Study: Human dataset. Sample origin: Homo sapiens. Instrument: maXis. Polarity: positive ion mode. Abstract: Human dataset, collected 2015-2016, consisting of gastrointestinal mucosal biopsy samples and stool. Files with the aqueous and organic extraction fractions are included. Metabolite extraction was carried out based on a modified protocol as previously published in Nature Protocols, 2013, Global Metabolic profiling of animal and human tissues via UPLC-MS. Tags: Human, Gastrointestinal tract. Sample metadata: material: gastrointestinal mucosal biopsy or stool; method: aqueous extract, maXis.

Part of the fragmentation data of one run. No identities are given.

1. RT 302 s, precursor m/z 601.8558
| Ion m/z | Relative intensity |
| --- | --- |
| 102.065 | 27 |
| 110.070 | 15 |
| 117.089 | 12 |
| 120.081 | 39 |
| 124.083 | 19 |
| 129.100 | 46 |
| 130.066 | 16 |
| 133.085 | 100 |
| 136.072 | 23 |
| 141.063 | 12 |
| 141.099 | 13 |
| 144.077 | 15 |
| 146.093 | 28 |
| 155.099 | 27 |
| 157.132 | 18 |
| 159.074 | 15 |
| 166.088 | 18 |
| 170.104 | 12 |
| 171.113 | 14 |
| 173.129 | 19 |
| 175.094 | 13 |
| 177.110 | 61 |
| 187.104 | 18 |
| 188.103 | 19 |
| 195.080 | 12 |
| 201.088 | 12 |
| 201.122 | 28 |
| 211.138 | 16 |
| 213.084 | 23 |
| 215.136 | 13 |
| 237.132 | 12 |
| 251.148 | 32 |
| 263.133 | 12 |
| 268.123 | 13 |
| 272.119 | 14 |
| 304.167 | 13 |

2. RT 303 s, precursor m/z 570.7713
| Ion m/z | Relative intensity |
| --- | --- |
| 102.055 | 14 |
| 110.070 | 43 |
| 120.077 | 29 |
| 129.101 | 25 |
| 136.075 | 36 |
| 137.078 | 21 |
| 158.052 | 13 |
| 159.091 | 12 |
| 166.060 | 19 |
| 170.065 | 13 |
| 174.090 | 19 |
| 185.091 | 12 |
| 192.098 | 12 |
| 193.103 | 13 |
| 197.124 | 14 |
| 199.106 | 16 |
| 202.123 | 12 |
| 207.116 | 50 |
| 227.176 | 12 |
| 235.113 | 39 |
| 236.120 | 15 |
| 237.122 | 100 |
| 238.124 | 24 |
| 247.107 | 14 |
| 251.148 | 12 |
| 263.101 | 12 |
| 265.116 | 21 |
| 269.159 | 14 |
| 286.145 | 20 |
| 293.176 | 12 |
| 302.148 | 12 |
| 312.154 | 15 |
| 364.148 | 12 |
| 400.159 | 27 |
| 449.292 | 15 |
| 497.214 | 16 |

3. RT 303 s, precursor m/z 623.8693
| Ion m/z | Relative intensity |
| --- | --- |
| 477.988 | 4 |
| 540.005 | 11 |
| 558.013 | 4 |
| 622.029 | 100 |

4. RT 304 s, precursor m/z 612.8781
| Ion m/z | Relative intensity |
| --- | --- |
| 102.067 | 25 |
| 110.069 | 14 |
| 120.078 | 16 |
| 124.080 | 17 |
| 129.101 | 22 |
| 133.085 | 100 |
| 144.074 | 37 |
| 146.094 | 32 |
| 153.067 | 11 |
| 157.094 | 12 |
| 159.076 | 16 |
| 166.089 | 20 |
| 169.098 | 11 |
| 175.099 | 17 |
| 177.111 | 63 |
| 185.091 | 10 |
| 185.128 | 12 |
| 186.127 | 10 |
| 188.099 | 12 |
| 195.110 | 9 |
| 197.132 | 9 |
| 199.122 | 19 |
| 201.120 | 13 |
| 206.097 | 10 |
| 207.107 | 9 |
| 211.116 | 15 |
| 215.145 | 11 |
| 221.135 | 29 |
| 226.155 | 11 |
| 228.128 | 11 |
| 240.133 | 10 |
| 251.118 | 19 |
| 265.162 | 11 |
| 284.125 | 11 |
| 297.161 | 10 |
| 611.311 | 14 |

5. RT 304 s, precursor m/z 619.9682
| Ion m/z | Relative intensity |
| --- | --- |
| 110.070 | 14 |
| 125.070 | 8 |
| 133.084 | 7 |
| 155.079 | 5 |
| 156.076 | 21 |
| 159.090 | 15 |
| 201.122 | 79 |
| 202.125 | 11 |
| 215.138 | 7 |
| 229.117 | 30 |
| 256.143 | 18 |
| 275.122 | 6 |
| 284.136 | 24 |
| 287.947 | 5 |
| 289.943 | 9 |
| 290.928 | 5 |
| 293.133 | 6 |
| 331.954 | 12 |
| 351.958 | 8 |
| 352.945 | 7 |
| 358.159 | 16 |
| 393.969 | 22 |
| 397.223 | 8 |
| 413.976 | 20 |
| 415.972 | 17 |
| 450.207 | 6 |
| 451.204 | 5 |
| 455.986 | 24 |
| 457.979 | 6 |
| 475.992 | 23 |
| 477.989 | 39 |
| 540.004 | 100 |
| 541.006 | 7 |
| 548.255 | 6 |
| 558.015 | 28 |
| 605.275 | 8 |

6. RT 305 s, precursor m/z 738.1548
| Ion m/z | Relative intensity |
| --- | --- |
| 110.072 | 57 |
| 120.084 | 29 |
| 129.103 | 100 |
| 130.066 | 36 |
| 132.104 | 57 |
| 142.108 | 28 |
| 155.082 | 32 |
| 155.123 | 25 |
| 157.100 | 26 |
| 157.136 | 30 |
| 159.094 | 44 |
| 166.064 | 32 |
| 171.114 | 39 |
| 173.096 | 27 |
| 187.073 | 58 |
| 187.108 | 26 |
| 200.137 | 25 |
| 201.124 | 51 |
| 203.145 | 50 |
| 204.148 | 29 |
| 213.090 | 26 |
| 214.122 | 31 |
| 216.100 | 26 |
| 217.089 | 36 |
| 220.109 | 41 |
| 229.122 | 26 |
| 237.139 | 97 |
| 240.138 | 38 |
| 244.096 | 28 |
| 254.158 | 27 |
| 313.165 | 26 |
| 350.226 | 65 |
| 353.186 | 25 |
| 398.197 | 29 |
| 451.271 | 26 |
| 669.353 | 28 |

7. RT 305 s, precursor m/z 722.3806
| Ion m/z | Relative intensity |
| --- | --- |
| 102.057 | 17 |
| 104.054 | 14 |
| 110.072 | 35 |
| 120.082 | 85 |
| 129.104 | 100 |
| 136.078 | 22 |
| 153.061 | 15 |
| 155.083 | 15 |
| 159.091 | 18 |
| 171.115 | 69 |
| 175.122 | 14 |
| 183.151 | 19 |
| 185.094 | 17 |
| 187.111 | 14 |
| 195.090 | 15 |
| 197.130 | 20 |
| 201.125 | 26 |
| 206.104 | 21 |
| 213.094 | 19 |
| 223.162 | 15 |
| 227.108 | 18 |
| 231.152 | 16 |
| 242.156 | 45 |
| 243.160 | 16 |
| 246.183 | 20 |
| 251.124 | 79 |
| 257.162 | 15 |
| 279.119 | 22 |
| 330.189 | 18 |
| 331.199 | 14 |
| 357.215 | 18 |
| 361.232 | 14 |
| 437.221 | 15 |
| 571.317 | 15 |
| 611.335 | 16 |
| 682.360 | 16 |

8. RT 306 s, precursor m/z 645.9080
| Ion m/z | Relative intensity |
| --- | --- |
| 102.070 | 14 |
| 110.077 | 16 |
| 124.086 | 15 |
| 129.107 | 19 |
| 131.075 | 9 |
| 133.090 | 100 |
| 134.092 | 13 |
| 136.079 | 17 |
| 143.119 | 9 |
| 144.082 | 38 |
| 146.098 | 8 |
| 155.107 | 7 |
| 166.095 | 46 |
| 175.103 | 10 |
| 177.118 | 60 |
| 177.151 | 8 |
| 178.121 | 9 |
| 179.114 | 7 |
| 183.154 | 8 |
| 187.113 | 10 |
| 188.110 | 24 |
| 203.149 | 7 |
| 213.096 | 10 |
| 221.145 | 25 |
| 226.160 | 8 |
| 232.133 | 11 |
| 243.141 | 8 |
| 245.139 | 9 |
| 393.227 | 9 |
| 613.355 | 8 |
| 644.033 | 8 |

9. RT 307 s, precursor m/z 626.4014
| Ion m/z | Relative intensity |
| --- | --- |
| 102.071 | 14 |
| 110.075 | 4 |
| 111.077 | 7 |
| 124.084 | 11 |
| 129.107 | 11 |
| 131.074 | 5 |
| 133.090 | 38 |
| 155.102 | 11 |
| 159.096 | 8 |
| 177.118 | 19 |
| 187.110 | 4 |
| 197.134 | 5 |
| 199.128 | 4 |
| 201.127 | 5 |
| 213.097 | 4 |
| 221.147 | 4 |
| 226.162 | 4 |
| 228.107 | 4 |
| 290.945 | 6 |
| 314.201 | 4 |
| 394.985 | 5 |
| 414.999 | 4 |
| 415.985 | 5 |
| 424.242 | 4 |
| 457.011 | 4 |
| 478.012 | 8 |
| 479.009 | 5 |
| 512.303 | 6 |
| 540.019 | 8 |
| 541.027 | 17 |
| 542.029 | 5 |
| 559.041 | 6 |
| 622.049 | 8 |
| 623.055 | 100 |
| 624.054 | 39 |

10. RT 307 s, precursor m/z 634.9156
| Ion m/z | Relative intensity |
| --- | --- |
| 102.072 | 9 |
| 110.075 | 21 |
| 111.077 | 10 |
| 120.084 | 20 |
| 124.087 | 19 |
| 129.106 | 17 |
| 131.073 | 11 |
| 133.090 | 100 |
| 136.082 | 8 |
| 144.082 | 26 |
| 146.100 | 10 |
| 152.065 | 8 |
| 155.105 | 21 |
| 156.079 | 8 |
| 166.096 | 10 |
| 169.083 | 8 |
| 175.096 | 12 |
| 175.125 | 8 |
| 176.111 | 9 |
| 177.117 | 55 |
| 187.114 | 9 |
| 199.132 | 9 |
| 200.146 | 8 |
| 201.128 | 14 |
| 210.121 | 10 |
| 215.116 | 8 |
| 221.143 | 17 |
| 223.159 | 10 |
| 226.167 | 10 |
| 243.126 | 9 |
| 251.155 | 8 |
| 256.142 | 9 |
| 288.146 | 10 |
| 333.187 | 8 |
| 523.286 | 8 |
| 569.324 | 8 |

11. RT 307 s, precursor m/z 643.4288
| Ion m/z | Relative intensity |
| --- | --- |
| 102.070 | 18 |
| 104.061 | 13 |
| 110.074 | 25 |
| 117.098 | 14 |
| 120.086 | 24 |
| 124.084 | 12 |
| 129.107 | 20 |
| 130.108 | 11 |
| 131.077 | 16 |
| 133.091 | 100 |
| 144.082 | 50 |
| 146.098 | 17 |
| 155.101 | 23 |
| 157.089 | 16 |
| 159.095 | 19 |
| 166.096 | 43 |
| 173.095 | 11 |
| 175.107 | 16 |
| 177.117 | 70 |
| 178.118 | 15 |
| 186.134 | 17 |
| 188.107 | 23 |
| 199.093 | 13 |
| 199.127 | 11 |
| 201.129 | 12 |
| 221.145 | 29 |
| 242.162 | 12 |
| 243.155 | 13 |
| 265.171 | 14 |
| 283.186 | 13 |
| 309.202 | 13 |
| 430.208 | 11 |
| 494.290 | 14 |
| 523.296 | 14 |
| 602.038 | 21 |
| 604.843 | 12 |

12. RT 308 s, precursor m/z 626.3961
| Ion m/z | Relative intensity |
| --- | --- |
| 102.072 | 8 |
| 110.074 | 14 |
| 120.084 | 13 |
| 129.106 | 14 |
| 133.090 | 20 |
| 136.079 | 7 |
| 144.076 | 5 |
| 155.085 | 6 |
| 155.105 | 5 |
| 167.088 | 10 |
| 169.136 | 5 |
| 177.116 | 11 |
| 181.112 | 5 |
| 185.140 | 8 |
| 185.171 | 5 |
| 186.097 | 8 |
| 187.114 | 7 |
| 199.113 | 5 |
| 201.127 | 6 |
| 209.110 | 6 |
| 226.158 | 8 |
| 247.940 | 5 |
| 333.967 | 5 |
| 343.215 | 5 |
| 345.141 | 5 |
| 354.966 | 6 |
| 395.985 | 7 |
| 416.981 | 7 |
| 422.094 | 6 |
| 440.218 | 5 |
| 477.999 | 5 |
| 541.026 | 15 |
| 559.037 | 7 |
| 622.047 | 6 |
| 623.049 | 100 |
| 624.052 | 41 |

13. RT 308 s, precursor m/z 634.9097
| Ion m/z | Relative intensity |
| --- | --- |
| 102.054 | 27 |
| 102.070 | 20 |
| 110.073 | 73 |
| 117.093 | 22 |
| 120.084 | 51 |
| 121.089 | 20 |
| 122.067 | 21 |
| 124.082 | 44 |
| 127.088 | 26 |
| 129.105 | 100 |
| 133.090 | 88 |
| 155.104 | 23 |
| 156.080 | 29 |
| 159.095 | 39 |
| 164.122 | 38 |
| 166.097 | 49 |
| 167.094 | 22 |
| 170.060 | 25 |
| 173.096 | 21 |
| 177.117 | 57 |
| 186.131 | 25 |
| 187.111 | 25 |
| 195.084 | 22 |
| 199.131 | 29 |
| 201.129 | 25 |
| 209.130 | 21 |
| 213.092 | 42 |
| 221.143 | 39 |
| 226.164 | 25 |
| 227.112 | 34 |
| 237.144 | 23 |
| 244.099 | 22 |
| 251.155 | 21 |
| 272.131 | 20 |
| 409.191 | 29 |
| 596.276 | 26 |

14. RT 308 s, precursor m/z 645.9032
| Ion m/z | Relative intensity |
| --- | --- |
| 102.070 | 17 |
| 110.074 | 17 |
| 120.084 | 29 |
| 124.084 | 14 |
| 129.106 | 33 |
| 130.068 | 17 |
| 131.081 | 9 |
| 133.089 | 100 |
| 134.092 | 10 |
| 136.076 | 14 |
| 144.079 | 30 |
| 146.097 | 16 |
| 155.104 | 13 |
| 157.138 | 9 |
| 159.103 | 8 |
| 166.067 | 8 |
| 166.093 | 16 |
| 167.095 | 10 |
| 171.082 | 8 |
| 176.120 | 9 |
| 177.116 | 43 |
| 178.120 | 18 |
| 186.098 | 8 |
| 187.112 | 11 |
| 188.108 | 11 |
| 199.131 | 8 |
| 213.092 | 16 |
| 215.114 | 9 |
| 221.144 | 19 |
| 229.164 | 9 |
| 251.158 | 10 |
| 268.148 | 9 |
| 313.168 | 10 |
| 349.198 | 9 |
| 353.218 | 13 |
| 390.207 | 8 |

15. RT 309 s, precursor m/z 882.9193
| Ion m/z | Relative intensity |
| --- | --- |
| 129.107 | 11 |
| 136.078 | 10 |
| 158.049 | 28 |
| 185.133 | 11 |
| 201.130 | 12 |
| 203.073 | 12 |
| 231.067 | 39 |
| 232.069 | 7 |
| 250.129 | 24 |
| 256.171 | 11 |
| 273.080 | 29 |
| 360.114 | 13 |
| 370.097 | 8 |
| 381.171 | 8 |
| 388.109 | 100 |
| 389.113 | 15 |
| 438.196 | 10 |
| 455.193 | 7 |
| 473.201 | 52 |
| 474.203 | 11 |
| 483.186 | 10 |
| 501.197 | 82 |
| 502.201 | 22 |
| 525.233 | 9 |
| 554.220 | 9 |
| 572.235 | 88 |
| 573.240 | 25 |
| 582.253 | 13 |
| 643.275 | 72 |
| 644.276 | 27 |
| 645.287 | 7 |
| 696.299 | 19 |
| 756.362 | 31 |
| 757.363 | 15 |
| 811.328 | 28 |
| 855.431 | 9 |

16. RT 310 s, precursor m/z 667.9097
| Ion m/z | Relative intensity |
| --- | --- |
| 102.068 | 9 |
| 110.073 | 10 |
| 111.077 | 8 |
| 120.083 | 16 |
| 124.082 | 12 |
| 129.105 | 29 |
| 133.088 | 100 |
| 134.092 | 10 |
| 136.077 | 9 |
| 144.078 | 60 |
| 146.097 | 8 |
| 155.101 | 15 |
| 166.092 | 63 |
| 169.062 | 9 |
| 169.136 | 9 |
| 175.102 | 10 |
| 177.115 | 73 |
| 181.099 | 8 |
| 183.153 | 10 |
| 186.126 | 9 |
| 188.106 | 32 |
| 199.129 | 9 |
| 210.117 | 9 |
| 219.134 | 8 |
| 221.142 | 22 |
| 226.160 | 9 |
| 243.119 | 9 |
| 245.144 | 8 |
| 265.164 | 14 |
| 305.164 | 11 |
| 407.208 | 8 |
| 435.227 | 13 |
| 622.040 | 97 |
| 623.044 | 16 |
| 657.366 | 8 |

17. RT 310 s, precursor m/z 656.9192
| Ion m/z | Relative intensity |
| --- | --- |
| 102.069 | 15 |
| 104.056 | 8 |
| 110.074 | 10 |
| 111.074 | 10 |
| 113.062 | 7 |
| 120.082 | 19 |
| 124.084 | 10 |
| 129.104 | 12 |
| 130.067 | 12 |
| 133.088 | 100 |
| 134.093 | 15 |
| 136.078 | 16 |
| 144.078 | 25 |
| 146.095 | 10 |
| 155.100 | 24 |
| 159.094 | 16 |
| 166.091 | 18 |
| 171.117 | 8 |
| 177.115 | 49 |
| 181.108 | 10 |
| 188.108 | 13 |
| 197.132 | 8 |
| 199.095 | 8 |
| 199.132 | 16 |
| 201.122 | 9 |
| 209.106 | 10 |
| 210.121 | 8 |
| 213.091 | 9 |
| 217.082 | 11 |
| 221.142 | 18 |
| 226.155 | 9 |
| 261.164 | 9 |
| 265.174 | 10 |
| 287.150 | 8 |
| 301.143 | 7 |
| 494.255 | 7 |

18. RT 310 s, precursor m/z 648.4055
| Ion m/z | Relative intensity |
| --- | --- |
| 102.068 | 24 |
| 103.056 | 10 |
| 110.073 | 18 |
| 124.083 | 16 |
| 129.104 | 58 |
| 130.070 | 13 |
| 133.087 | 78 |
| 134.092 | 13 |
| 136.078 | 21 |
| 152.058 | 11 |
| 155.103 | 16 |
| 173.130 | 21 |
| 175.096 | 10 |
| 175.123 | 13 |
| 177.114 | 41 |
| 179.101 | 10 |
| 183.082 | 12 |
| 183.114 | 10 |
| 185.168 | 100 |
| 197.136 | 10 |
| 199.111 | 56 |
| 201.124 | 13 |
| 213.164 | 59 |
| 214.166 | 18 |
| 226.157 | 10 |
| 227.107 | 33 |
| 229.125 | 15 |
| 230.157 | 12 |
| 308.168 | 11 |
| 326.195 | 12 |
| 344.152 | 10 |
| 379.166 | 10 |
| 471.236 | 24 |
| 495.276 | 10 |
| 552.292 | 12 |
| 582.351 | 12 |

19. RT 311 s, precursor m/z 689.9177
| Ion m/z | Relative intensity |
| --- | --- |
| 102.071 | 9 |
| 110.072 | 13 |
| 120.082 | 11 |
| 124.078 | 8 |
| 129.104 | 24 |
| 130.093 | 9 |
| 131.069 | 8 |
| 133.087 | 100 |
| 134.091 | 16 |
| 136.077 | 21 |
| 141.100 | 8 |
| 144.078 | 60 |
| 147.112 | 10 |
| 155.102 | 16 |
| 157.095 | 8 |
| 159.076 | 9 |
| 166.090 | 51 |
| 177.113 | 72 |
| 178.119 | 9 |
| 183.152 | 15 |
| 187.107 | 9 |
| 188.105 | 36 |
| 199.107 | 10 |
| 210.120 | 18 |
| 221.142 | 30 |
| 229.118 | 9 |
| 232.131 | 16 |
| 235.111 | 9 |
| 239.151 | 8 |
| 240.136 | 9 |
| 334.177 | 8 |
| 507.286 | 8 |
| 525.300 | 14 |

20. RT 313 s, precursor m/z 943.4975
| Ion m/z | Relative intensity |
| --- | --- |
| 120.085 | 9 |
| 171.121 | 7 |
| 185.097 | 6 |
| 199.115 | 30 |
| 221.121 | 9 |
| 251.130 | 27 |
| 252.135 | 6 |
| 279.127 | 36 |
| 280.131 | 6 |
| 282.153 | 6 |
| 300.165 | 8 |
| 318.178 | 100 |
| 319.180 | 14 |
| 330.193 | 15 |
| 348.150 | 13 |
| 348.205 | 6 |
| 366.160 | 6 |
| 381.178 | 8 |
| 392.215 | 13 |
| 461.238 | 31 |
| 462.240 | 10 |
| 465.251 | 23 |
| 466.256 | 14 |
| 479.249 | 15 |
| 494.264 | 8 |
| 495.226 | 19 |
| 496.228 | 5 |
| 513.235 | 8 |
| 580.315 | 10 |
| 581.309 | 5 |
| 598.330 | 11 |
| 608.314 | 23 |
| 609.319 | 8 |
| 626.325 | 21 |
| 627.327 | 7 |
| 943.495 | 24 |

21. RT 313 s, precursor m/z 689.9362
| Ion m/z | Relative intensity |
| --- | --- |
| 102.070 | 16 |
| 110.074 | 29 |
| 111.077 | 12 |
| 120.084 | 22 |
| 124.086 | 13 |
| 129.107 | 30 |
| 131.077 | 10 |
| 133.091 | 99 |
| 136.079 | 34 |
| 144.082 | 79 |
| 146.098 | 13 |
| 155.087 | 10 |
| 155.105 | 16 |
| 159.097 | 25 |
| 166.097 | 30 |
| 168.112 | 12 |
| 175.098 | 15 |
| 177.118 | 100 |
| 185.100 | 14 |
| 186.094 | 10 |
| 186.129 | 12 |
| 188.110 | 17 |
| 199.135 | 13 |
| 210.125 | 10 |
| 219.125 | 10 |
| 221.146 | 28 |
| 235.115 | 21 |
| 255.153 | 12 |
| 257.205 | 11 |
| 258.153 | 10 |
| 265.175 | 11 |
| 309.199 | 13 |
| 387.151 | 10 |
| 419.248 | 11 |
| 559.353 | 10 |
| 602.028 | 10 |

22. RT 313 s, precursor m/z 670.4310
| Ion m/z | Relative intensity |
| --- | --- |
| 102.072 | 32 |
| 110.075 | 24 |
| 120.084 | 43 |
| 124.083 | 20 |
| 129.107 | 85 |
| 130.058 | 19 |
| 132.107 | 21 |
| 133.063 | 18 |
| 133.091 | 81 |
| 136.079 | 45 |
| 152.060 | 25 |
| 155.103 | 24 |
| 159.082 | 39 |
| 173.137 | 21 |
| 177.117 | 79 |
| 181.108 | 26 |
| 189.110 | 23 |
| 197.101 | 22 |
| 200.144 | 20 |
| 201.133 | 21 |
| 203.146 | 18 |
| 214.131 | 22 |
| 216.103 | 37 |
| 219.142 | 20 |
| 240.139 | 26 |
| 244.174 | 22 |
| 258.153 | 19 |
| 284.132 | 19 |
| 324.253 | 19 |
| 346.219 | 19 |
| 373.210 | 20 |
| 412.233 | 22 |
| 558.316 | 19 |
| 597.335 | 19 |
| 622.055 | 100 |
| 623.058 | 55 |

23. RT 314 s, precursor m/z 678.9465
| Ion m/z | Relative intensity |
| --- | --- |
| 110.075 | 40 |
| 120.087 | 72 |
| 124.082 | 25 |
| 129.107 | 100 |
| 130.109 | 36 |
| 131.075 | 30 |
| 133.091 | 77 |
| 134.093 | 37 |
| 136.080 | 53 |
| 144.081 | 39 |
| 146.101 | 45 |
| 155.104 | 32 |
| 156.083 | 24 |
| 157.109 | 23 |
| 159.082 | 34 |
| 166.095 | 58 |
| 167.089 | 39 |
| 172.115 | 23 |
| 173.137 | 29 |
| 175.099 | 28 |
| 177.118 | 100 |
| 183.155 | 30 |
| 186.133 | 25 |
| 188.110 | 37 |
| 195.119 | 33 |
| 209.134 | 25 |
| 210.131 | 24 |
| 211.156 | 64 |
| 215.109 | 29 |
| 221.146 | 50 |
| 231.125 | 24 |
| 237.129 | 29 |
| 312.177 | 26 |
| 341.207 | 24 |
| 355.216 | 24 |
| 453.014 | 33 |

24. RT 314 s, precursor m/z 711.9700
| Ion m/z | Relative intensity |
| --- | --- |
| 102.061 | 13 |
| 104.060 | 20 |
| 110.078 | 24 |
| 120.088 | 27 |
| 129.111 | 100 |
| 130.114 | 10 |
| 133.094 | 39 |
| 136.085 | 29 |
| 144.085 | 12 |
| 149.085 | 18 |
| 166.099 | 12 |
| 177.123 | 28 |
| 186.136 | 15 |
| 187.155 | 39 |
| 197.141 | 14 |
| 201.136 | 18 |
| 203.079 | 13 |
| 209.105 | 18 |
| 214.167 | 13 |
| 215.153 | 26 |
| 228.185 | 13 |
| 240.150 | 23 |
| 242.165 | 10 |
| 243.094 | 12 |
| 243.150 | 12 |
| 244.107 | 13 |
| 251.166 | 11 |
| 260.123 | 54 |
| 286.121 | 11 |
| 300.139 | 18 |
| 373.213 | 23 |
| 383.181 | 12 |
| 401.194 | 12 |
| 510.858 | 14 |
| 661.450 | 18 |
| 661.954 | 10 |

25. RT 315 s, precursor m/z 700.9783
| Ion m/z | Relative intensity |
| --- | --- |
| 102.061 | 17 |
| 104.059 | 14 |
| 110.078 | 20 |
| 120.088 | 21 |
| 129.110 | 100 |
| 133.094 | 50 |
| 136.083 | 31 |
| 149.082 | 20 |
| 155.107 | 14 |
| 157.071 | 11 |
| 175.130 | 10 |
| 177.123 | 39 |
| 185.103 | 13 |
| 186.136 | 21 |
| 187.156 | 31 |
| 195.123 | 15 |
| 197.139 | 15 |
| 201.136 | 18 |
| 203.079 | 11 |
| 209.104 | 11 |
| 214.168 | 14 |
| 215.153 | 26 |
| 229.135 | 10 |
| 239.165 | 10 |
| 240.150 | 15 |
| 243.152 | 12 |
| 244.108 | 12 |
| 260.123 | 49 |
| 261.176 | 13 |
| 286.121 | 11 |
| 300.139 | 13 |
| 304.134 | 11 |
| 373.212 | 17 |
| 401.194 | 11 |
| 604.428 | 10 |
| 668.955 | 14 |

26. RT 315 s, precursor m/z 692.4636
| Ion m/z | Relative intensity |
| --- | --- |
| 102.073 | 27 |
| 110.080 | 17 |
| 120.087 | 18 |
| 124.089 | 22 |
| 129.110 | 39 |
| 131.078 | 14 |
| 133.095 | 100 |
| 134.101 | 15 |
| 136.084 | 13 |
| 139.137 | 10 |
| 143.129 | 9 |
| 146.103 | 14 |
| 155.088 | 14 |
| 155.110 | 11 |
| 159.089 | 9 |
| 161.131 | 11 |
| 164.116 | 10 |
| 166.100 | 21 |
| 168.119 | 22 |
| 175.128 | 10 |
| 177.122 | 54 |
| 181.113 | 11 |
| 185.102 | 16 |
| 186.137 | 10 |
| 213.101 | 11 |
| 215.150 | 10 |
| 219.133 | 10 |
| 224.153 | 9 |
| 259.109 | 14 |
| 260.121 | 10 |
| 273.190 | 13 |
| 329.163 | 10 |
| 352.211 | 10 |
| 353.243 | 11 |
| 430.219 | 10 |
| 458.257 | 10 |

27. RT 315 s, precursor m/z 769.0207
| Ion m/z | Relative intensity |
| --- | --- |
| 102.061 | 12 |
| 104.059 | 26 |
| 110.078 | 19 |
| 120.089 | 21 |
| 129.110 | 100 |
| 136.084 | 31 |
| 149.084 | 35 |
| 157.106 | 12 |
| 175.129 | 13 |
| 183.124 | 12 |
| 185.103 | 12 |
| 186.135 | 29 |
| 187.156 | 45 |
| 200.151 | 14 |
| 201.137 | 24 |
| 203.079 | 13 |
| 214.168 | 15 |
| 215.153 | 33 |
| 233.180 | 12 |
| 240.149 | 13 |
| 243.095 | 14 |
| 243.150 | 17 |
| 244.107 | 13 |
| 260.123 | 80 |
| 261.126 | 13 |
| 286.122 | 15 |
| 300.138 | 24 |
| 304.133 | 15 |
| 373.214 | 27 |
| 383.181 | 13 |
| 401.192 | 16 |
| 604.427 | 16 |
| 668.952 | 22 |
| 669.450 | 16 |
| 733.006 | 23 |
| 733.501 | 16 |

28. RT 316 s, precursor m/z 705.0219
| Ion m/z | Relative intensity |
| --- | --- |
| 102.062 | 14 |
| 104.060 | 21 |
| 110.078 | 20 |
| 120.089 | 20 |
| 129.111 | 100 |
| 136.085 | 38 |
| 149.084 | 20 |
| 157.108 | 12 |
| 175.131 | 11 |
| 181.109 | 12 |
| 183.124 | 10 |
| 186.137 | 16 |
| 187.157 | 43 |
| 197.141 | 14 |
| 201.137 | 19 |
| 203.081 | 16 |
| 209.107 | 12 |
| 214.171 | 12 |
| 215.154 | 27 |
| 233.180 | 11 |
| 240.151 | 14 |
| 242.166 | 11 |
| 243.095 | 11 |
| 243.151 | 10 |
| 244.108 | 11 |
| 251.167 | 10 |
| 260.124 | 53 |
| 261.177 | 13 |
| 286.124 | 11 |
| 300.140 | 18 |
| 304.135 | 11 |
| 373.216 | 23 |
| 401.194 | 11 |
| 453.835 | 13 |
| 604.429 | 13 |
| 668.951 | 15 |

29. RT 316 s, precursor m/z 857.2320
| Ion m/z | Relative intensity |
| --- | --- |
| 102.061 | 13 |
| 104.060 | 26 |
| 120.089 | 13 |
| 129.111 | 74 |
| 136.084 | 27 |
| 149.084 | 30 |
| 185.105 | 13 |
| 186.137 | 16 |
| 187.156 | 57 |
| 197.141 | 15 |
| 201.137 | 23 |
| 215.153 | 32 |
| 229.133 | 16 |
| 240.150 | 14 |
| 242.167 | 15 |
| 243.097 | 19 |
| 243.151 | 17 |
| 244.109 | 13 |
| 260.125 | 100 |
| 261.126 | 15 |
| 261.178 | 14 |
| 286.121 | 13 |
| 300.140 | 26 |
| 304.134 | 17 |
| 344.203 | 14 |
| 373.216 | 45 |
| 383.183 | 16 |
| 401.195 | 20 |
| 661.452 | 14 |
| 661.953 | 16 |
| 725.981 | 22 |
| 726.476 | 19 |
| 790.033 | 20 |
| 790.534 | 21 |
| 854.069 | 13 |
| 854.568 | 14 |

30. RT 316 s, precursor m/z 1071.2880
| Ion m/z | Relative intensity |
| --- | --- |
| 104.060 | 18 |
| 129.111 | 32 |
| 149.084 | 18 |
| 186.136 | 14 |
| 187.158 | 34 |
| 200.150 | 7 |
| 201.136 | 17 |
| 215.154 | 22 |
| 228.187 | 8 |
| 229.133 | 18 |
| 229.171 | 8 |
| 243.097 | 14 |
| 243.151 | 14 |
| 260.124 | 100 |
| 261.129 | 10 |
| 261.177 | 8 |
| 300.139 | 16 |
| 326.193 | 10 |
| 344.206 | 17 |
| 360.250 | 8 |
| 373.214 | 42 |
| 374.214 | 8 |
| 383.184 | 9 |
| 389.248 | 8 |
| 401.196 | 16 |
| 471.285 | 10 |
| 492.300 | 9 |
| 520.296 | 13 |
| 666.426 | 8 |
| 674.929 | 10 |
| 675.936 | 10 |
| 722.477 | 8 |
| 726.485 | 9 |
| 903.578 | 11 |
| 910.229 | 10 |
| 1017.649 | 7 |
